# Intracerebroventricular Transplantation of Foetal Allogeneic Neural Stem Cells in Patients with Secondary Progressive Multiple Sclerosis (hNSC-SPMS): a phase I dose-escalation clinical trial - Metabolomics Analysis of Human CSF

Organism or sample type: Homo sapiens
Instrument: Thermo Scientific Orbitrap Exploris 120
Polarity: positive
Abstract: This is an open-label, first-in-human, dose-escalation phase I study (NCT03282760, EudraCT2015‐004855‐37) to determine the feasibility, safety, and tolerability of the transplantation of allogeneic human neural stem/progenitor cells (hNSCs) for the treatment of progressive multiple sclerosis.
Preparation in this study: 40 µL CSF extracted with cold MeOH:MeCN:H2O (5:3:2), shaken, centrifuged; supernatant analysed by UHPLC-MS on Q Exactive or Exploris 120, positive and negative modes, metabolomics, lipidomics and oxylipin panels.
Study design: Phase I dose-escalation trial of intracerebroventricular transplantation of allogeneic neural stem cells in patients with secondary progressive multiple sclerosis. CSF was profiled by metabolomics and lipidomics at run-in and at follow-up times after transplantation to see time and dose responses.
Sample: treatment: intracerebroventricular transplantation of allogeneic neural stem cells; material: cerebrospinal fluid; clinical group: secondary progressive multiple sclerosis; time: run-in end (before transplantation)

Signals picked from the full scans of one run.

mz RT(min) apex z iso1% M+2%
297.0824 3.33 8.4e5 - - -
628.1954 3.33 9.2e7 1 57 38
611.1686 3.33 3.3e6 1 56 28
248.0589 3.33 7.4e5 1 13 -
74.0964 3.35 1.2e6 1 4 -
80.0495 3.35 7.3e5 - - -
702.2139 3.35 6.8e5 1 59 45
780.1912 3.36 8.5e5 1 68 52
785.1465 3.37 3.4e6 1 65 52
359.3157 3.39 7.8e5 1 25 -
783.1674 3.41 5.0e6 1 72 57
778.2122 3.41 1.5e6 1 67 46
85.0762 3.42 9.4e5 - - -
852.2308 3.50 1.1e6 1 79 64
857.1860 3.51 3.1e6 1 79 62
785.1467 3.56 9.7e5 1 66 49
743.2604 3.59 8.3e5 1 69 41
721.1851 3.62 3.4e6 1 62 43
716.2298 3.63 1.4e6 1 59 40
709.1488 3.65 1.8e6 1 59 43
931.2248 3.70 3.6e6 1 56 26
924.2706 3.70 1.6e6 1 86 72
785.1468 3.70 1.3e6 1 68 48
573.1471 3.73 3.5e7 1 52 36
568.1920 3.73 1.4e7 1 52 30
519.1390 3.73 2.8e6 1 38 23
577.1407 3.73 9.8e5 1 27 7
81.0448 3.73 2.3e6 1 4 -
83.0605 3.73 9.0e5 - - -
74.0964 3.74 1.4e6 - - -
709.1488 3.75 3.7e6 1 62 42
704.1933 3.75 9.1e5 1 61 40
929.2259 3.78 5.0e6 1 85 -
425.2148 3.78 2.9e6 1 22 3
294.9389 3.78 2.6e6 1 5 2
540.8897 3.78 1.1e6 1 11 3
608.8773 3.78 9.9e5 1 13 5
472.9021 3.78 7.2e5 1 7 -
633.1506 3.78 4.4e6 1 54 36
559.1317 3.78 2.9e6 1 45 27
485.1128 3.78 1.4e6 1 32 18
216.9227 3.78 8.8e5 - - -
226.9515 3.79 2.1e7 1 3 1
90.9768 3.79 1.1e7 1 1 -
430.9138 3.79 6.8e6 1 7 3
362.9264 3.79 6.2e6 1 6 2
158.9641 3.79 5.1e6 - - -
498.9015 3.79 4.6e6 1 7 3
566.8889 3.79 3.2e6 1 9 4
595.2225 3.79 2.7e6 1 46 24
634.8765 3.79 2.4e6 1 10 -
543.1004 3.79 2.2e6 1 43 26
702.8640 3.79 2.1e6 1 12 6
770.8514 3.79 1.6e6 1 14 -
838.8387 3.79 1.5e6 1 14 -
906.8263 3.79 9.1e5 1 18 -
247.1666 3.79 4.8e6 1 12 -
102.1279 3.79 1.0e6 - - -
144.9822 3.79 3.4e7 1 4 50
140.0683 3.79 1.9e6 - - -
304.8944 3.79 1.6e6 - - -
121.9663 3.79 1.3e6 - - -
123.9645 3.79 9.2e5 - - -
372.8817 3.79 8.3e5 - - -
440.8692 3.79 8.3e5 - - -
230.1400 3.79 7.4e5 - - -
103.9556 3.79 7.3e5 - - -
223.9884 3.80 2.1e6 - - -
90.5070 3.80 9.6e6 - - -
94.0453 3.80 7.6e6 - - -
91.5048 3.80 2.8e6 - - -
82.5371 3.80 2.5e6 - - -
73.5318 3.80 1.5e6 - - -
100.0114 3.80 1.1e6 - - -
151.0353 3.80 9.2e5 - - -
119.5280 3.80 7.5e5 - - -
95.0441 3.80 7.1e5 - - -
101.5090 3.80 7.0e5 - - -
111.0203 3.81 7.0e7 - - -
112.0181 3.81 2.7e7 - - -
99.5124 3.81 1.2e7 - - -
109.5219 3.81 8.2e6 - - -
131.5336 3.81 7.3e6 - - -
100.5101 3.81 5.5e6 - - -
139.9880 3.81 5.1e6 1 4 36
186.9810 3.81 4.2e6 1 5 12
98.0138 3.81 4.1e6 - - -
89.0085 3.81 4.0e6 - - -
113.0169 3.81 3.7e6 - - -
132.5313 3.81 2.9e6 - - -
181.9882 3.81 2.6e6 - - -
112.5197 3.81 2.4e6 - - -
81.5206 3.81 2.0e6 - - -
209.0130 3.81 1.8e6 - - -
80.0495 3.81 1.6e6 - - -
140.9618 3.81 1.4e6 - - -
305.8995 3.81 1.3e6 - - -
112.5182 3.81 1.2e6 - - -
140.9958 3.81 1.1e6 - - -
184.0015 3.81 9.5e5 - - -
